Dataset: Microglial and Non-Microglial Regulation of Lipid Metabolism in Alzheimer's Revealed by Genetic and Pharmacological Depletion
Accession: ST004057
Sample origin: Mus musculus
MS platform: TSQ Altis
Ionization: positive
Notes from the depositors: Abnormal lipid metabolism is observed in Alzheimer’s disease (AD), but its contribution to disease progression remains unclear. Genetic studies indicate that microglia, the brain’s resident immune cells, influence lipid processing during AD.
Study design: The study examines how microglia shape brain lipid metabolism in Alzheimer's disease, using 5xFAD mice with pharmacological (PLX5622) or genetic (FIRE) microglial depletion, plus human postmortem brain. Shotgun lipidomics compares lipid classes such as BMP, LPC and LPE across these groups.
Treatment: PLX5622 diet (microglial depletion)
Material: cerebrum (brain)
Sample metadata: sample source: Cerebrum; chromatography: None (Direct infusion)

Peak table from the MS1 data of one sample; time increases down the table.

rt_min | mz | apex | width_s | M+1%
6.57 | 898.5 | 2.8e5 | 4 | -
6.60 | 852.6 | 2.7e5 | 11 | -
6.61 | 714.4 | 2.6e5 | 9 | -
6.65 | 748.3 | 3.9e5 | 38 | -
6.68 | 826.5 | 3.1e5 | 22 | -
6.73 | 776.8 | 3.3e5 | 5 | -
6.75 | 600.4 | 3.3e5 | 3 | -
6.79 | 771.5 | 3.0e5 | 20 | -
6.80 | 746.5 | 4.0e5 | 143 | -
6.80 | 673.2 | 3.4e5 | 137 | -
6.83 | 710.6 | 4.2e5 | 170 | -
6.89 | 780.1 | 4.1e5 | 6 | -
6.92 | 748.9 | 3.2e5 | 127 | -
6.92 | 674.6 | 2.6e5 | 4 | -
6.95 | 785.6 | 2.7e5 | 152 | -
9.04 | 377.2 | 8.6e5 | 21 | 17
9.04 | 365.2 | 3.7e5 | 18 | -
9.04 | 714.4 | 3.0e5 | 126 | -
9.11 | 417.2 | 6.6e5 | 8 | -
9.11 | 489.3 | 3.5e5 | 8 | -
9.11 | 375.1 | 2.7e5 | 5 | -
9.13 | 760.6 | 4.6e6 | 7 | 48
9.13 | 465.2 | 4.8e5 | 16 | -
9.13 | 441.2 | 4.0e5 | 8 | -
9.13 | 366.2 | 2.9e5 | 12 | -
9.15 | 674.4 | 3.5e6 | 8 | 41
9.15 | 734.5 | 2.4e6 | 7 | 50
9.15 | 806.5 | 1.1e6 | 7 | -
9.15 | 810.6 | 7.9e5 | 8 | 51
9.15 | 463.3 | 6.2e5 | 7 | -
9.15 | 778.5 | 4.7e5 | 5 | -
9.15 | 464.2 | 4.5e5 | 7 | -
9.15 | 677.4 | 3.7e5 | 7 | -
9.15 | 834.6 | 3.6e5 | 8 | -
9.17 | 504.2 | 5.5e5 | 5 | -
9.17 | 505.2 | 3.9e5 | 14 | 30
9.17 | 567.4 | 3.3e5 | 10 | 42
9.17 | 367.1 | 2.5e5 | 8 | -
9.20 | 781.5 | 2.8e5 | 8 | -
9.22 | 756.5 | 3.4e5 | 5 | -
9.26 | 350.2 | 1.2e6 | 17 | -
9.26 | 597.3 | 3.1e5 | 5 | -
9.28 | 770.5 | 5.4e5 | 5 | -
9.28 | 769.6 | 4.1e5 | 5 | -
9.37 | 363.2 | 6.0e5 | 23 | -
9.54 | 525.4 | 2.7e7 | 10 | 39
9.54 | 545.3 | 2.1e7 | 10 | 37
9.54 | 569.4 | 1.9e7 | 10 | 42
9.54 | 529.4 | 1.6e7 | 10 | -
9.54 | 573.4 | 1.6e7 | 10 | -
9.54 | 544.3 | 1.5e7 | 10 | -
9.54 | 562.3 | 1.5e7 | 10 | -
9.54 | 589.4 | 1.4e7 | 10 | -
9.54 | 501.3 | 1.3e7 | 10 | 39
9.54 | 541.4 | 1.2e7 | 10 | 39
9.54 | 517.3 | 1.2e7 | 12 | -
9.54 | 593.3 | 1.0e7 | 13 | 45
9.54 | 530.4 | 9.1e6 | 10 | -
9.54 | 572.4 | 8.7e6 | 10 | -
9.54 | 512.3 | 8.6e6 | 10 | -
9.54 | 561.3 | 8.4e6 | 10 | -
9.54 | 585.4 | 7.9e6 | 10 | -
9.54 | 577.3 | 7.3e6 | 10 | 43
9.54 | 613.4 | 7.3e6 | 13 | -
9.54 | 513.3 | 6.6e6 | 10 | 42
9.54 | 605.4 | 6.0e6 | 10 | 49
9.54 | 657.5 | 5.8e6 | 14 | 47
9.54 | 531.4 | 5.5e6 | 10 | -
9.54 | 597.3 | 5.3e6 | 14 | -
9.54 | 524.3 | 5.3e6 | 10 | -
9.54 | 539.4 | 5.1e6 | 12 | -
9.54 | 559.3 | 5.0e6 | 10 | -
9.54 | 580.3 | 5.0e6 | 10 | -
9.54 | 579.3 | 4.9e6 | 10 | -
9.54 | 565.3 | 4.6e6 | 14 | 52
9.54 | 533.3 | 4.5e6 | 12 | 51
9.54 | 575.4 | 4.4e6 | 13 | 59
9.54 | 540.4 | 4.3e6 | 12 | -
9.54 | 599.4 | 4.3e6 | 10 | -
9.54 | 633.5 | 4.2e6 | 16 | 47
9.54 | 528.4 | 4.2e6 | 16 | -
9.54 | 515.3 | 4.1e6 | 13 | -
9.54 | 701.5 | 4.0e6 | 16 | 52
9.54 | 532.3 | 4.0e6 | 13 | -
9.54 | 564.4 | 3.9e6 | 12 | -
9.54 | 598.4 | 3.9e6 | 13 | -
9.54 | 523.3 | 3.8e6 | 13 | -
9.54 | 554.4 | 3.7e6 | 14 | -
9.54 | 607.3 | 3.6e6 | 12 | 58
9.54 | 591.4 | 3.5e6 | 13 | -
9.54 | 568.4 | 3.4e6 | 12 | -
9.54 | 555.4 | 3.4e6 | 13 | -
9.54 | 581.4 | 3.4e6 | 13 | -
9.54 | 601.4 | 3.2e6 | 13 | 51
9.54 | 557.4 | 3.2e6 | 12 | -
9.54 | 600.4 | 3.1e6 | 10 | -
9.54 | 560.4 | 3.1e6 | 13 | -
9.54 | 519.3 | 3.1e6 | 14 | -
9.54 | 582.3 | 3.1e6 | 13 | 60
9.54 | 611.3 | 3.1e6 | 14 | -
9.54 | 603.4 | 3.0e6 | 14 | -
9.54 | 587.4 | 2.9e6 | 14 | -
9.54 | 629.4 | 2.8e6 | 17 | 46
9.54 | 596.4 | 2.8e6 | 16 | -
9.54 | 649.4 | 2.7e6 | 14 | 43
9.54 | 558.4 | 2.7e6 | 10 | -
9.54 | 556.3 | 2.7e6 | 13 | 31
9.54 | 511.3 | 2.6e6 | 14 | -
9.54 | 548.4 | 2.5e6 | 16 | -
9.54 | 732.4 | 2.4e6 | 14 | 65
9.54 | 588.4 | 2.4e6 | 14 | -
9.54 | 612.4 | 2.2e6 | 16 | -
9.54 | 604.4 | 2.2e6 | 16 | -
9.54 | 721.4 | 2.2e6 | 16 | -
9.54 | 624.4 | 2.0e6 | 16 | -
9.54 | 715.6 | 1.8e6 | 20 | -
9.54 | 628.4 | 1.8e6 | 14 | -
9.57 | 553.3 | 5.9e6 | 17 | -
9.57 | 617.4 | 4.2e6 | 16 | 54
9.57 | 595.4 | 4.0e6 | 17 | -
9.57 | 506.3 | 4.0e6 | 13 | -
9.57 | 705.5 | 3.6e6 | 16 | 48
9.57 | 521.3 | 3.1e6 | 16 | -
9.57 | 567.3 | 2.8e6 | 16 | -
9.57 | 749.6 | 2.7e6 | 14 | -
9.57 | 750.5 | 2.6e6 | 16 | -
9.57 | 745.6 | 2.6e6 | 16 | -
9.57 | 508.3 | 2.5e6 | 18 | -
9.57 | 535.3 | 2.5e6 | 16 | -
9.57 | 516.3 | 2.5e6 | 30 | -
9.57 | 673.3 | 2.4e6 | 17 | -
9.57 | 522.3 | 2.3e6 | 18 | -
9.57 | 685.5 | 2.3e6 | 17 | 55
9.57 | 536.3 | 2.2e6 | 17 | -
9.57 | 671.5 | 2.0e6 | 16 | 57
9.57 | 669.4 | 2.0e6 | 17 | -
9.57 | 640.4 | 1.9e6 | 16 | -
9.57 | 495.3 | 1.9e6 | 16 | -
9.57 | 735.6 | 1.8e6 | 27 | -
9.57 | 615.5 | 1.8e6 | 17 | -
9.57 | 621.4 | 1.8e6 | 20 | -
9.57 | 625.4 | 1.7e6 | 16 | -
9.57 | 631.5 | 1.7e6 | 26 | -
9.57 | 678.5 | 1.7e6 | 17 | -
9.57 | 716.5 | 1.6e6 | 14 | -
9.57 | 496.3 | 1.5e6 | 17 | -
9.57 | 668.4 | 1.5e6 | 16 | -
9.57 | 714.4 | 1.5e6 | 14 | -
9.57 | 687.5 | 1.4e6 | 17 | 48
9.57 | 499.3 | 1.4e6 | 22 | -
9.57 | 402.2 | 1.4e6 | 17 | -
9.57 | 616.4 | 1.4e6 | 16 | -
9.57 | 504.3 | 1.4e6 | 17 | -
9.57 | 651.4 | 1.3e6 | 17 | 56
9.57 | 704.5 | 1.3e6 | 18 | -
9.57 | 489.3 | 1.3e6 | 18 | -
9.57 | 656.4 | 1.3e6 | 17 | -
9.57 | 689.5 | 1.2e6 | 20 | -
9.57 | 837.6 | 1.1e6 | 20 | -
9.57 | 623.4 | 1.1e6 | 34 | -
9.57 | 644.5 | 1.0e6 | 16 | -
9.57 | 663.5 | 9.9e5 | 20 | -
9.57 | 744.6 | 9.7e5 | 17 | -
9.57 | 712.5 | 9.7e5 | 14 | -
9.57 | 664.5 | 9.3e5 | 21 | -
9.57 | 709.5 | 9.2e5 | 157 | -
9.57 | 620.4 | 9.0e5 | 20 | -
9.57 | 902.7 | 7.7e5 | 10 | 92
9.57 | 945.7 | 7.3e5 | 20 | 82
9.57 | 875.6 | 6.8e5 | 17 | -
9.57 | 853.6 | 6.4e5 | 22 | -
9.57 | 893.6 | 6.1e5 | 18 | -
9.57 | 949.7 | 5.9e5 | 34 | -
9.57 | 989.6 | 5.8e5 | 23 | -
9.57 | 969.4 | 5.6e5 | 21 | -
9.57 | 897.4 | 5.5e5 | 158 | 90
9.57 | 921.7 | 5.4e5 | 157 | -
9.57 | 892.6 | 5.4e5 | 22 | -
9.57 | 961.6 | 5.0e5 | 13 | -
9.57 | 886.6 | 5.0e5 | 163 | -
9.57 | 907.6 | 4.1e5 | 12 | -
9.59 | 421.2 | 1.1e7 | 16 | 30
9.59 | 465.2 | 7.9e6 | 16 | 34
9.59 | 509.2 | 6.1e6 | 17 | 53
9.59 | 355.1 | 5.7e6 | 14 | 31
9.59 | 537.4 | 4.9e6 | 17 | 53
9.59 | 549.3 | 4.5e6 | 17 | -
9.59 | 393.1 | 4.5e6 | 17 | 27
9.59 | 505.2 | 4.4e6 | 9 | -
9.59 | 413.3 | 4.4e6 | 16 | 34
9.59 | 373.1 | 4.0e6 | 16 | -
9.59 | 461.2 | 4.0e6 | 16 | 49
9.59 | 485.3 | 3.8e6 | 14 | 45
9.59 | 385.2 | 3.8e6 | 16 | -
9.59 | 457.3 | 3.8e6 | 16 | 42
9.59 | 397.2 | 3.8e6 | 16 | 35
9.59 | 481.3 | 3.5e6 | 16 | 39
9.59 | 437.2 | 3.2e6 | 16 | 43
9.59 | 366.2 | 3.1e6 | 20 | -
9.59 | 507.3 | 3.0e6 | 16 | -
9.59 | 477.2 | 3.0e6 | 14 | -
9.59 | 441.2 | 2.9e6 | 16 | 46
9.59 | 369.2 | 2.8e6 | 17 | 28
9.59 | 429.3 | 2.8e6 | 16 | -
9.59 | 637.3 | 2.7e6 | 9 | 50
9.59 | 375.1 | 2.4e6 | 16 | -
9.59 | 498.3 | 2.3e6 | 17 | -
9.59 | 520.4 | 2.3e6 | 16 | -
9.59 | 420.2 | 2.2e6 | 14 | -
9.59 | 609.3 | 2.2e6 | 17 | 61
9.59 | 473.3 | 2.2e6 | 14 | -
9.59 | 409.2 | 2.2e6 | 16 | -
9.59 | 433.2 | 2.1e6 | 17 | -
9.59 | 374.2 | 2.1e6 | 14 | -
9.59 | 641.4 | 2.1e6 | 17 | 55
9.59 | 471.2 | 2.1e6 | 14 | -
9.59 | 353.2 | 2.1e6 | 17 | -
9.59 | 464.3 | 2.0e6 | 14 | -
9.59 | 389.2 | 2.0e6 | 16 | -
9.59 | 653.4 | 2.0e6 | 26 | 62
9.59 | 351.2 | 1.9e6 | 35 | -
9.59 | 478.2 | 1.9e6 | 17 | -
9.59 | 418.2 | 1.9e6 | 14 | -
9.59 | 727.5 | 1.9e6 | 8 | 66
9.59 | 639.4 | 1.8e6 | 8 | -
9.59 | 683.5 | 1.8e6 | 22 | 45
9.59 | 400.2 | 1.8e6 | 14 | -
9.59 | 434.3 | 1.8e6 | 14 | -
9.59 | 386.3 | 1.7e6 | 16 | -
9.59 | 773.6 | 1.7e6 | 16 | -
9.59 | 729.5 | 1.7e6 | 16 | -
9.59 | 425.2 | 1.7e6 | 35 | -
9.59 | 493.3 | 1.6e6 | 9 | -
9.59 | 435.2 | 1.6e6 | 14 | 45
9.59 | 364.3 | 1.6e6 | 35 | -
9.59 | 430.3 | 1.6e6 | 14 | -
9.59 | 391.1 | 1.6e6 | 17 | -
9.59 | 725.5 | 1.6e6 | 17 | 73
9.59 | 700.5 | 1.5e6 | 31 | -
9.59 | 396.2 | 1.5e6 | 14 | -
9.59 | 444.2 | 1.5e6 | 16 | -
9.59 | 487.3 | 1.5e6 | 16 | -
9.59 | 367.2 | 1.5e6 | 16 | -
9.59 | 643.5 | 1.4e6 | 18 | -
9.59 | 491.3 | 1.4e6 | 12 | -
9.59 | 411.2 | 1.4e6 | 20 | -
9.59 | 443.2 | 1.4e6 | 17 | -
9.59 | 647.5 | 1.4e6 | 18 | -
9.59 | 427.2 | 1.4e6 | 17 | -
9.59 | 691.4 | 1.4e6 | 20 | -
9.59 | 474.3 | 1.3e6 | 14 | -
9.59 | 472.3 | 1.3e6 | 16 | -
9.59 | 412.3 | 1.3e6 | 14 | -
9.59 | 488.3 | 1.2e6 | 17 | -
9.59 | 439.2 | 1.2e6 | 18 | -
9.59 | 451.2 | 1.2e6 | 16 | -
9.59 | 699.5 | 1.2e6 | 27 | -
9.59 | 483.3 | 1.2e6 | 16 | -
9.59 | 660.5 | 1.2e6 | 17 | -
9.59 | 401.2 | 1.2e6 | 16 | -
9.59 | 453.2 | 1.2e6 | 35 | -
9.59 | 408.2 | 1.2e6 | 8 | -
9.59 | 390.2 | 1.2e6 | 16 | -
9.59 | 469.3 | 1.2e6 | 14 | -
9.59 | 354.2 | 1.1e6 | 16 | -
9.59 | 475.3 | 1.1e6 | 17 | -
9.59 | 648.5 | 1.1e6 | 14 | -
9.59 | 492.3 | 1.1e6 | 10 | -
9.59 | 381.2 | 1.1e6 | 21 | -
9.59 | 452.2 | 1.0e6 | 18 | -
9.59 | 690.4 | 1.0e6 | 17 | -
9.59 | 447.2 | 1.0e6 | 18 | -
9.59 | 823.6 | 1.0e6 | 25 | -
9.59 | 403.2 | 1.0e6 | 17 | -
9.59 | 831.6 | 9.8e5 | 157 | -
9.59 | 713.5 | 9.7e5 | 25 | -
9.59 | 371.2 | 9.6e5 | 17 | -
9.59 | 359.2 | 9.4e5 | 35 | -
9.59 | 470.3 | 9.4e5 | 14 | -
9.59 | 490.3 | 9.4e5 | 17 | -
9.59 | 857.6 | 9.2e5 | 17 | -
9.59 | 426.2 | 9.1e5 | 16 | -
9.59 | 407.2 | 9.0e5 | 21 | -
9.59 | 847.6 | 9.0e5 | 21 | -
9.59 | 665.4 | 8.8e5 | 14 | -
9.59 | 861.6 | 8.8e5 | 20 | -
9.59 | 372.1 | 8.6e5 | 16 | -
9.59 | 720.5 | 8.4e5 | 22 | -
9.59 | 448.2 | 8.3e5 | 14 | -
9.59 | 901.7 | 7.9e5 | 9 | -
9.59 | 877.6 | 7.8e5 | 26 | 67
9.59 | 392.2 | 7.8e5 | 17 | -
9.59 | 876.6 | 7.8e5 | 30 | -
9.59 | 416.1 | 7.7e5 | 16 | -
9.59 | 825.6 | 7.2e5 | 164 | -
9.59 | 404.2 | 7.2e5 | 17 | -
9.59 | 358.2 | 7.1e5 | 16 | -
9.59 | 468.3 | 7.0e5 | 23 | -
9.59 | 446.2 | 7.0e5 | 17 | -
9.59 | 424.2 | 6.8e5 | 34 | -
9.59 | 881.6 | 6.6e5 | 36 | -
9.59 | 406.2 | 6.5e5 | 35 | -
9.59 | 874.6 | 6.3e5 | 160 | -
9.59 | 925.7 | 5.8e5 | 21 | 91
9.59 | 867.6 | 5.8e5 | 161 | -
9.59 | 880.6 | 5.1e5 | 151 | -
9.59 | 895.3 | 5.0e5 | 25 | -
9.59 | 943.6 | 5.0e5 | 8 | -
9.59 | 923.6 | 4.4e5 | 17 | -
9.59 | 908.4 | 4.4e5 | 14 | -
9.59 | 937.6 | 4.3e5 | 18 | -
9.61 | 377.2 | 1.4e7 | 17 | 26
9.61 | 360.3 | 6.1e6 | 8 | -
9.61 | 551.4 | 4.0e6 | 17 | -
9.61 | 365.1 | 3.3e6 | 35 | -
9.61 | 388.2 | 2.9e6 | 16 | -
9.61 | 417.2 | 2.8e6 | 14 | -
9.61 | 463.3 | 2.6e6 | 16 | -
9.61 | 552.3 | 2.5e6 | 16 | -
9.61 | 361.2 | 2.5e6 | 17 | -
9.61 | 410.2 | 2.2e6 | 16 | -
9.61 | 368.3 | 2.1e6 | 35 | -
9.61 | 376.2 | 2.1e6 | 17 | -
9.61 | 454.2 | 2.1e6 | 14 | -
9.61 | 419.2 | 2.1e6 | 17 | -
9.61 | 432.3 | 1.9e6 | 16 | -
9.61 | 476.3 | 1.9e6 | 16 | -
9.61 | 479.2 | 1.8e6 | 16 | 50
9.61 | 362.3 | 1.6e6 | 8 | -
9.61 | 456.2 | 1.6e6 | 14 | -
9.61 | 484.3 | 1.5e6 | 14 | -
9.61 | 405.2 | 1.5e6 | 31 | -
9.61 | 445.2 | 1.4e6 | 14 | -
9.61 | 710.5 | 1.3e6 | 187 | -
9.61 | 449.2 | 1.2e6 | 16 | -
9.61 | 455.2 | 1.2e6 | 27 | -
9.61 | 352.2 | 1.2e6 | 17 | -
9.61 | 431.3 | 1.1e6 | 22 | -
9.61 | 440.3 | 1.0e6 | 17 | -
9.61 | 494.3 | 1.0e6 | 16 | -
9.61 | 387.2 | 9.9e5 | 18 | -
9.61 | 612.3 | 8.5e5 | 21 | -
9.61 | 859.7 | 8.4e5 | 10 | -
9.61 | 460.3 | 8.1e5 | 27 | -
9.61 | 428.3 | 7.9e5 | 17 | -
9.61 | 882.6 | 6.0e5 | 167 | 90
9.61 | 869.6 | 5.9e5 | 155 | 88
9.61 | 873.6 | 5.9e5 | 14 | -
9.61 | 879.6 | 5.2e5 | 159 | -
9.61 | 887.6 | 4.9e5 | 160 | -
9.61 | 872.6 | 4.5e5 | 20 | -
9.61 | 906.5 | 4.3e5 | 159 | -
9.61 | 970.9 | 4.3e5 | 14 | -
9.61 | 917.6 | 4.2e5 | 150 | -
9.61 | 933.7 | 3.9e5 | 9 | -
9.63 | 890.6 | 5.6e5 | 159 | -
9.63 | 919.6 | 5.3e5 | 12 | -
9.63 | 918.7 | 4.3e5 | 14 | -
9.65 | 450.2 | 8.7e5 | 20 | -
9.65 | 936.7 | 4.0e5 | 159 | -
9.70 | 674.8 | 6.8e5 | 10 | -
9.70 | 971.4 | 4.0e5 | 9 | -
9.72 | 721.5 | 7.2e5 | 142 | -
9.72 | 671.6 | 5.9e5 | 21 | -
9.74 | 749.8 | 9.7e5 | 13 | -
9.74 | 954.6 | 3.3e5 | 12 | -
9.76 | 748.4 | 1.7e6 | 29 | -
9.76 | 970.5 | 4.3e5 | 9 | -
9.76 | 934.6 | 3.3e5 | 12 | -
9.78 | 914.8 | 5.6e5 | 36 | -
9.78 | 689.2 | 4.6e5 | 9 | -
9.78 | 943.7 | 3.7e5 | 137 | -
9.80 | 551.1 | 1.2e6 | 7 | -
9.80 | 972.5 | 3.0e5 | 143 | -
9.80 | 968.8 | 3.0e5 | 9 | -
9.83 | 544.3 | 5.7e5 | 135 | -
9.85 | 667.6 | 4.7e5 | 14 | -
9.87 | 910.6 | 5.5e5 | 149 | 87
9.87 | 894.6 | 3.6e5 | 164 | -
9.89 | 645.6 | 7.4e5 | 154 | -
9.89 | 583.0 | 4.8e5 | 9 | -
9.89 | 650.5 | 4.2e5 | 130 | -
9.89 | 988.5 | 2.8e5 | 9 | -
9.91 | 667.2 | 4.3e5 | 166 | -
9.91 | 947.6 | 3.8e5 | 143 | -
9.91 | 925.8 | 3.3e5 | 162 | -
9.93 | 350.2 | 6.7e6 | 35 | -
9.93 | 871.6 | 4.8e5 | 148 | -
9.96 | 824.6 | 9.6e5 | 163 | -
9.96 | 617.7 | 4.5e5 | 132 | -
9.96 | 873.6 | 4.4e5 | 132 | -
9.96 | 939.7 | 3.1e5 | 163 | -
9.96 | 930.7 | 2.9e5 | 147 | -
9.98 | 363.2 | 4.4e6 | 35 | -
9.98 | 567.4 | 6.6e5 | 129 | -
9.98 | 898.7 | 5.6e5 | 187 | -
9.98 | 870.4 | 5.3e5 | 127 | -
9.98 | 585.1 | 5.2e5 | 131 | -
9.98 | 523.3 | 4.8e5 | 128 | -
9.98 | 717.1 | 4.6e5 | 128 | -
